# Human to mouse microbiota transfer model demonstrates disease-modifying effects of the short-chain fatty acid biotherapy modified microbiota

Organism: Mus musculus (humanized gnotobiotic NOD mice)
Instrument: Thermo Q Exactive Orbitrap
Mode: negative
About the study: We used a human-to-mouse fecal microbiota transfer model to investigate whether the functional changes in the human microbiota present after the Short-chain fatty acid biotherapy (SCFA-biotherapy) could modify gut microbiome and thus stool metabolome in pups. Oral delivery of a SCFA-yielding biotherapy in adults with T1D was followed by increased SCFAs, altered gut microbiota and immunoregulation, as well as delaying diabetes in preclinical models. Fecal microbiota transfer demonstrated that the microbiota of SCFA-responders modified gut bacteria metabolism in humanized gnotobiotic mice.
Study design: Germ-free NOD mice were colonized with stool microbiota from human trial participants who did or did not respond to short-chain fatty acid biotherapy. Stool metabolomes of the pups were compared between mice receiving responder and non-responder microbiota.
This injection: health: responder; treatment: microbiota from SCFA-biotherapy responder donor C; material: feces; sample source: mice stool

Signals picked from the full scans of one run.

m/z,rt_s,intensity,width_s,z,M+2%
366.1186,349,3.5e5,34,-,-
343.2128,350,2.4e6,10,-,-
349.1395,350,1.4e6,10,-,-
197.0820,350,4.1e5,35,-,-
175.0975,350,3.2e5,24,-,-
530.2791,350,1.2e6,12,-,-
637.3081,350,7.0e5,13,-,-
150.0196,350,3.8e5,31,-,-
330.2033,350,3.7e5,9,-,-
239.1032,350,3.2e5,20,-,-
291.1088,350,3.1e5,8,-,-
365.1963,350,3.0e5,7,-,-
361.1398,350,3.0e5,7,-,-
363.2173,350,2.9e5,12,-,-
261.0766,350,2.8e5,27,-,-
295.1295,351,1.8e6,13,-,-
241.0717,351,1.1e6,77,-,-
345.2283,351,9.2e5,11,-,-
189.0767,351,8.0e5,65,-,-
540.2560,351,6.4e5,13,-,-
592.2248,351,5.8e5,10,-,-
381.1917,351,4.8e5,21,-,-
112.9772,351,4.5e5,24,-,-
390.1664,351,3.9e5,14,-,-
278.0671,351,3.8e5,18,-,-
298.0926,351,3.6e5,23,-,-
393.2858,351,3.4e5,17,-,-
424.2785,351,3.2e5,7,-,-
334.1297,351,3.1e5,15,-,-
174.0229,351,3.0e5,25,-,-
359.2073,352,9.8e5,13,-,-
283.1563,352,6.0e5,7,-,-
273.1344,352,4.6e5,18,-,-
387.1552,352,4.6e5,9,-,-
153.0558,352,4.0e5,22,-,-
182.0822,352,3.8e5,32,-,-
130.0872,352,3.7e5,67,-,-
186.1135,352,3.3e5,19,-,-
285.1333,352,3.3e5,18,-,-
912.0091,352,3.3e5,34,-,-
370.0952,352,3.2e5,15,-,-
149.0607,352,3.0e5,46,-,-
315.0716,352,3.0e5,5,-,-
244.1181,353,3.4e5,13,-,-
264.0875,354,1.5e6,74,-,-
353.1718,354,1.2e6,13,-,-
261.1352,354,9.0e5,8,-,-
297.0613,354,6.4e5,15,-,-
255.0542,354,5.8e5,20,-,-
299.1281,354,5.5e5,18,-,-
297.0976,354,5.4e5,9,-,-
112.9938,354,5.0e5,23,-,-
172.1106,354,4.9e5,5,-,-
243.6165,354,4.7e5,7,-,-
376.1518,354,4.2e5,25,-,-
319.1301,354,3.9e5,18,-,-
258.0981,354,3.8e5,31,-,-
421.1603,354,3.8e5,15,-,-
339.1076,354,3.4e5,44,-,-
231.0874,354,3.2e5,28,-,-
321.1464,354,3.2e5,13,-,-
281.1139,354,3.1e5,23,-,-
364.1624,354,3.0e5,25,-,-
164.0716,354,2.9e5,20,-,-
309.0611,354,2.8e5,17,-,-
279.1228,354,2.8e5,22,-,-
299.1127,354,2.8e5,5,-,-
381.2277,355,2.3e6,14,-,-
267.0511,355,1.7e6,69,-,-
190.0544,355,1.2e6,59,-,-
367.1496,355,7.6e5,8,-,-
258.1441,355,5.2e5,15,-,-
341.1464,355,5.0e5,45,-,-
324.0803,355,4.7e5,23,-,-
361.0923,355,4.4e5,12,-,-
361.1615,355,4.0e5,21,-,-
153.0193,355,3.7e5,52,-,-
377.1959,355,3.7e5,14,-,-
259.1184,355,3.3e5,21,-,-
199.1086,355,3.2e5,10,-,-
194.0807,355,3.2e5,25,-,-
199.0976,355,3.2e5,11,-,-
345.1678,355,3.1e5,17,-,-
241.1193,355,3.0e5,25,-,-
363.1804,355,2.9e5,22,-,-
477.1973,355,2.9e5,17,-,-
273.0981,355,2.9e5,49,-,-
256.0650,356,1.9e6,11,-,-
361.2227,356,1.1e6,13,-,-
293.1507,356,9.3e5,13,-,-
226.0719,356,8.2e5,92,-,-
285.0594,356,6.2e5,53,-,-
335.1249,356,5.1e5,12,-,-
595.2432,356,4.8e5,13,-,-
159.1026,356,4.0e5,15,-,-
316.1875,356,3.8e5,11,-,-
393.0822,356,3.0e5,59,-,-
228.0875,357,6.6e5,39,-,-
387.1079,357,5.1e5,27,-,-
285.0976,357,4.6e5,40,-,-
307.0704,357,3.4e5,9,-,-
170.0822,357,3.4e5,36,-,-
262.1082,357,3.1e5,27,-,-
268.1187,357,2.9e5,16,-,-
203.0925,357,2.9e5,24,-,-
174.9858,358,1.4e6,34,-,-
225.0769,358,9.4e5,98,-,-
217.0718,358,8.2e5,92,-,-
203.0560,358,7.9e5,26,-,-
259.0824,358,6.8e5,25,-,-
225.0405,358,6.5e5,24,-,-
255.0874,358,6.3e5,78,-,-
212.0564,358,5.0e5,12,-,-
394.1138,358,4.1e5,42,-,-
299.0747,358,3.9e5,56,-,-
164.0352,358,3.8e5,30,-,-
236.0926,358,3.8e5,32,-,-
141.0557,358,3.7e5,51,-,-
352.1038,358,3.5e5,10,-,-
263.0703,358,3.4e5,22,-,-
229.1082,358,2.9e5,21,-,-
215.0484,359,2.1e6,59,1,-
237.0405,359,1.7e6,70,-,-
194.0490,359,1.2e6,45,-,-
198.0770,359,1.2e6,70,-,-
243.1248,359,1.2e6,80,-,-
267.0300,359,9.2e5,78,-,-
151.0399,359,7.9e5,54,-,-
221.0455,359,7.9e5,98,-,-
290.1031,359,5.8e5,33,-,-
288.1556,359,5.2e5,11,-,-
233.0929,359,4.0e5,40,-,-
285.1105,359,3.7e5,10,-,-
351.1082,359,3.5e5,5,-,-
172.0980,359,3.3e5,18,-,-
150.0559,359,3.1e5,25,-,-
338.1239,359,2.9e5,29,-,-
283.1445,359,2.8e5,8,-,-
193.0171,359,2.8e5,16,-,-
323.0769,360,2.5e6,78,-,-
158.0822,360,8.8e5,60,-,-
597.1450,360,6.2e5,66,-,-
343.1025,360,5.5e5,26,-,-
223.1087,360,4.0e5,75,-,-
261.0767,360,2.8e5,14,-,-
310.0924,360,1.2e6,79,-,-
247.0824,360,3.8e5,36,-,-
313.1408,360,3.3e5,17,-,-
340.1030,360,3.0e5,32,-,-
281.1261,360,2.9e5,32,-,-
271.0508,361,1.6e6,87,-,-
135.0450,361,6.9e5,66,-,-
231.0510,361,5.4e5,32,-,-
181.0506,361,5.3e5,78,-,-
353.0491,361,4.9e5,109,-,-
269.0064,361,3.9e5,12,-,-
279.0993,361,3.3e5,43,-,-
365.0869,361,3.2e5,15,-,-
240.0598,362,4.7e5,44,-,-
252.1353,362,3.2e5,23,-,-
269.0153,363,6.5e5,83,-,-
112.9708,363,3.5e5,12,-,-
137.0607,363,3.2e5,41,-,-
254.0665,364,5.7e5,24,-,-
144.0454,364,4.9e5,79,-,-
269.0221,365,4.6e5,57,-,-
91.0219,365,3.6e5,67,-,-
312.1083,365,3.4e5,48,-,-
204.0334,365,2.8e5,19,-,-
270.0698,366,2.2e6,97,-,-
291.0993,368,2.9e5,6,-,-
222.0884,369,3.6e5,91,-,-
311.1032,369,3.2e5,7,-,-
257.1141,370,2.8e5,5,-,-
87.0450,371,1.3e6,15,-,-
389.1237,374,3.6e5,37,-,-
219.1753,377,3.4e5,91,-,-
121.0582,377,3.1e5,30,-,-
268.9975,380,3.0e5,13,-,-
305.1255,382,4.7e5,21,-,-
295.6091,391,1.1e6,13,-,-
188.0351,391,3.7e5,45,-,-
100.9855,392,2.6e6,141,-,-
144.9753,396,1.2e6,127,-,-
149.0278,396,1.1e6,73,-,-
108.9961,397,5.0e5,74,-,-
188.0928,397,3.3e5,88,-,-
242.0666,399,7.5e5,74,-,-
106.0409,410,6.6e5,6,-,-
166.9573,411,4.2e5,89,-,-
184.9678,412,5.0e5,81,-,-
188.9392,413,5.6e5,73,-,-
150.9892,413,2.8e5,75,-,-
277.0593,415,3.7e5,64,-,-
122.9675,417,5.5e5,81,-,-
94.9805,424,1.5e6,24,-,-
304.0805,424,5.7e5,51,-,-
106.0410,425,1.9e6,4,-,-
113.0355,430,4.5e5,74,-,-
571.2880,431,3.0e5,27,-,-
